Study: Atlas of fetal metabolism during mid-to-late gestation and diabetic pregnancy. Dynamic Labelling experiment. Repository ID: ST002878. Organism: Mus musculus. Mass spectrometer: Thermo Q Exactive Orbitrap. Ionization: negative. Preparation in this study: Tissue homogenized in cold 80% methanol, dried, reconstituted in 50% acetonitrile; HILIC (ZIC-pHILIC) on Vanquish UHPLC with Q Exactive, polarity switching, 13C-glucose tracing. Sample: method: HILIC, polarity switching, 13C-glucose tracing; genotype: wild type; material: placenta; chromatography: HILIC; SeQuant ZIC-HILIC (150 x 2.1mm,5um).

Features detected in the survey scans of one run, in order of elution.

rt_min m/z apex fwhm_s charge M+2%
25.57 80.0104 8.1e3 57 - -
25.57 171.0762 7.7e3 40 - -
25.62 222.1569 7.3e3 37 - -
25.62 562.8119 6.8e3 84 - -
25.62 103.0023 6.6e3 30 - -
25.73 293.1503 6.8e3 60 - -
25.79 191.1178 6.8e3 23 - -
25.84 513.9709 6.6e3 27 - -
25.95 161.0443 8.1e3 127 - -
26.01 158.0810 8.2e3 170 - -
26.01 239.1286 7.8e3 124 - -
26.06 162.0659 9.0e3 33 - -
26.06 149.0455 7.9e3 34 - -
26.06 187.1328 6.9e3 64 - -
26.06 237.1076 5.8e3 23 - -
26.17 167.0525 2.1e4 226 - -
26.17 175.0610 9.2e3 57 - -
26.17 211.0965 7.3e3 67 - -
26.17 138.0659 5.9e3 20 - -
26.29 382.2055 7.7e3 87 - -
26.29 166.0645 7.4e3 50 - -
26.29 137.0594 7.0e3 23 - -
26.29 136.9471 6.8e3 37 - -
26.29 240.8698 6.0e3 34 - -
26.51 167.0524 2.0e4 20 - -
26.51 214.0701 7.3e3 80 - -
26.51 199.0059 6.3e3 17 - -
26.57 222.1570 6.8e3 20 - -
26.57 197.1534 6.3e3 50 - -
26.63 359.8790 7.2e3 30 - -
26.68 82.9596 7.3e3 73 - -
26.68 239.1287 6.7e3 57 - -
26.68 149.0455 6.4e3 17 - -
26.74 137.0594 7.7e3 47 - -
26.79 248.9725 8.4e3 60 - -
26.79 109.9325 7.2e3 60 - -
26.79 96.9682 7.1e3 60 - -
26.79 180.0653 6.5e3 27 - -
26.85 175.0609 8.7e3 23 - -
26.85 198.0766 8.4e3 37 - -
26.85 162.0658 7.7e3 37 - -
26.85 183.0654 6.4e3 70 - -
26.90 356.1000 6.2e3 30 - -
26.96 146.0710 7.2e3 20 - -
26.96 254.9183 6.8e3 43 - -
27.01 130.0941 6.7e3 57 - -
27.12 114.9348 4.1e4 47 - -
27.12 319.2301 7.6e3 20 - -
27.12 492.9899 6.8e3 33 - -
27.18 211.0964 7.5e3 23 - -
27.24 261.0673 6.1e3 36 - -
27.29 173.1171 8.3e3 27 - -
27.29 150.0546 7.0e3 27 - -
27.29 201.1121 6.4e3 43 - -
27.29 142.0860 5.7e3 27 - -
27.34 167.0525 2.4e4 40 - -
27.34 393.0312 7.1e3 20 - -
27.34 312.1715 6.1e3 27 - -
27.34 140.0339 6.1e3 30 - -
27.40 116.0702 6.1e3 53 - -
27.40 359.8790 6.1e3 20 - -
27.46 291.9102 7.3e3 23 - -
27.46 128.0703 6.4e3 23 - -
27.46 193.0858 6.3e3 17 - -
27.51 259.9316 6.0e3 17 - -
27.57 188.0916 7.0e3 60 - -
27.68 147.0662 7.8e3 23 - -
